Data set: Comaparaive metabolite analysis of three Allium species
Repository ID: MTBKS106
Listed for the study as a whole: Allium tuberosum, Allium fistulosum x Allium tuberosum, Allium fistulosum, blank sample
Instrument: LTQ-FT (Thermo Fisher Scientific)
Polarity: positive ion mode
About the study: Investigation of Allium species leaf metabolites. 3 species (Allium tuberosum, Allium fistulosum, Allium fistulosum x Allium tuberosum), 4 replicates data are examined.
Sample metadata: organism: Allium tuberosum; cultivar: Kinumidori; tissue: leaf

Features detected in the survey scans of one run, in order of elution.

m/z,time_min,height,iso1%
642.201,51.73,2.0e4,-
555.186,51.76,4.2e4,-
614.488,51.76,2.8e4,-
569.193,51.76,2.5e4,-
629.209,51.76,2.5e4,-
373.100,51.76,1.8e4,-
611.290,51.81,8.8e4,-
570.461,51.81,2.3e4,-
611.279,51.81,2.2e4,-
781.193,51.81,1.9e4,-
379.040,51.87,1.3e5,-
815.219,51.87,3.3e4,-
570.191,51.87,2.0e4,-
575.108,51.89,8.4e4,-
371.102,51.89,8.0e4,-
610.308,51.89,3.0e4,-
650.127,51.89,2.5e4,-
309.999,51.92,5.4e4,-
732.567,51.92,2.6e4,-
311.996,51.92,2.3e4,-
811.406,51.95,1.9e4,-
589.486,51.95,1.9e4,-
615.408,51.97,1.9e4,-
926.277,52.00,3.5e4,-
1140.628,52.00,2.9e4,-
576.107,52.00,2.7e4,-
773.524,52.00,2.4e4,-
1186.696,52.00,1.9e4,-
851.259,52.03,4.4e4,-
768.568,52.03,3.5e4,-
607.268,52.03,2.9e4,-
998.298,52.03,2.8e4,-
702.233,52.03,2.1e4,-
872.189,52.06,5.2e4,-
1096.247,52.06,2.7e4,-
568.184,52.06,2.0e4,-
960.604,52.09,6.1e4,56
1124.726,52.09,3.3e4,36
810.440,52.09,2.5e4,-
352.322,52.09,2.0e4,-
852.255,52.12,3.0e4,-
1022.226,52.15,2.9e4,-
1088.334,52.15,2.7e4,-
651.125,52.15,2.3e4,-
235.183,52.18,1.1e5,-
526.434,52.18,2.0e4,-
600.422,52.18,1.8e4,-
790.253,52.21,9.0e4,-
371.102,52.21,5.9e4,-
814.378,52.21,3.4e4,-
792.250,52.21,3.3e4,-
725.144,52.21,2.0e4,-
401.285,52.24,1.2e5,25
946.210,52.24,5.5e4,92
617.424,52.24,5.0e4,-
419.296,52.24,3.4e4,-
557.174,52.24,2.5e4,-
873.186,52.27,5.3e4,51
381.037,52.27,5.1e4,-
378.042,52.27,5.0e4,-
1168.269,52.27,4.4e4,103
1021.226,52.27,4.0e4,-
797.404,52.27,3.5e4,40
1125.653,52.27,2.7e4,-
929.233,52.27,2.0e4,-
855.212,52.27,1.9e4,81
871.189,52.29,8.3e4,-
1160.354,52.29,1.8e4,-
555.177,52.33,1.2e5,-
797.169,52.33,9.9e4,52
723.148,52.33,7.1e4,37
924.279,52.33,4.6e4,-
791.253,52.33,4.3e4,-
1095.246,52.33,4.0e4,-
1093.248,52.33,3.9e4,-
829.514,52.33,2.7e4,-
703.217,52.35,1.0e5,-
813.378,52.35,8.2e4,-
649.128,52.35,6.9e4,-
1019.227,52.35,4.7e4,85
1167.268,52.35,4.3e4,-
555.168,52.35,2.2e4,-
739.358,52.35,2.0e4,-
945.209,52.38,7.3e4,-
628.186,52.38,4.6e4,-
939.295,52.38,3.2e4,83
887.398,52.38,3.2e4,-
702.203,52.38,3.0e4,-
1074.315,52.38,2.6e4,-
1013.315,52.38,2.4e4,87
642.201,52.38,2.2e4,-
1124.652,52.41,6.0e4,-
308.002,52.41,5.6e4,-
814.993,52.41,4.0e4,36
1094.248,52.41,3.9e4,-
519.133,52.41,2.8e4,-
705.214,52.41,2.7e4,-
815.373,52.41,2.2e4,-
359.751,52.41,2.1e4,-
1000.294,52.41,2.1e4,-
1086.334,52.44,2.8e4,79
925.279,52.47,3.3e4,-
818.989,52.47,2.4e4,-
309.999,52.50,4.2e4,-
382.031,52.50,3.5e4,-
1161.355,52.50,2.1e4,94
540.147,52.50,2.1e4,-
1280.730,52.50,2.0e4,-
999.568,52.53,3.9e4,66
380.029,52.53,3.2e4,-
999.299,52.53,2.4e4,-
977.570,52.53,2.0e4,-
391.286,52.53,2.0e4,-
378.029,52.56,6.6e4,-
371.102,52.56,5.7e4,-
778.561,52.56,2.3e4,-
379.040,52.59,1.2e5,-
615.502,52.59,8.5e4,-
816.991,52.59,4.1e4,-
961.595,52.62,3.8e4,60
970.654,52.62,2.6e4,55
958.587,52.62,2.5e4,129
602.432,52.62,2.1e4,-
956.639,52.65,9.3e4,57
777.558,52.65,4.7e4,-
1271.741,52.65,4.0e4,102
939.613,52.65,2.8e4,-
1280.230,52.65,2.4e4,-
617.412,52.65,1.8e4,-
616.505,52.67,3.5e4,-
601.429,52.70,5.0e4,-
619.440,52.70,4.0e4,46
489.281,52.70,3.3e4,57
1124.727,52.70,2.4e4,-
1215.530,52.76,4.7e4,87
997.578,52.76,3.2e4,76
376.049,52.76,1.9e4,-
608.269,52.79,2.2e4,-
630.280,52.82,5.7e4,-
623.291,52.82,1.9e4,-
378.041,52.85,3.5e4,-
645.251,52.88,1.1e5,45
379.040,52.88,8.3e4,-
655.281,52.88,3.6e4,-
841.471,52.94,1.4e5,57
1213.629,52.94,1.1e5,-
608.254,52.94,7.5e4,27
1251.546,52.94,4.7e4,88
1235.570,52.94,3.1e4,79
629.266,52.94,2.3e4,44
1270.755,52.98,9.5e4,43
1215.644,52.98,3.1e4,48
665.349,53.01,3.3e4,-
607.244,53.01,3.1e4,-
607.234,53.04,2.0e4,-
1269.701,53.07,3.1e4,64
569.192,53.07,3.0e4,-
1217.534,53.07,1.9e4,-
1269.752,53.10,1.2e5,-
1123.649,53.10,8.6e4,-
897.634,53.10,4.6e4,-
938.294,53.10,4.2e4,-
1012.314,53.10,3.2e4,67
1123.725,53.10,3.0e4,-
1142.669,53.10,2.1e4,-
584.429,53.10,2.0e4,-
583.407,53.13,2.3e4,-
610.275,53.19,2.5e4,-
583.407,53.22,5.2e4,-
649.414,53.26,3.0e4,-
661.415,53.26,2.7e4,-
235.183,53.28,8.4e4,-
584.411,53.28,2.2e4,-
565.407,53.33,9.3e4,42
435.291,53.33,4.3e4,35
537.143,53.38,5.0e4,-
794.565,53.38,2.8e4,-
614.167,53.38,1.9e4,-
847.612,53.40,2.4e4,60
796.590,53.40,2.0e4,-
694.501,53.43,1.9e4,-
799.539,53.46,4.6e4,50
408.255,53.46,3.4e4,47
1132.750,53.46,3.3e4,65
814.993,53.46,2.6e4,-
615.490,53.46,2.5e4,34
1162.352,53.46,2.1e4,-
806.464,53.46,2.1e4,-
236.184,53.48,1.1e5,7
1271.742,53.48,1.0e5,79
777.558,53.48,9.6e4,42
1385.841,53.48,6.0e4,88
796.531,53.48,4.4e4,99
1139.624,53.48,3.6e4,-
815.513,53.48,3.3e4,67
1038.494,53.48,3.1e4,55
816.991,53.48,2.3e4,-
1013.315,53.48,2.2e4,78
1184.810,53.48,2.0e4,125
808.601,53.51,7.0e4,51
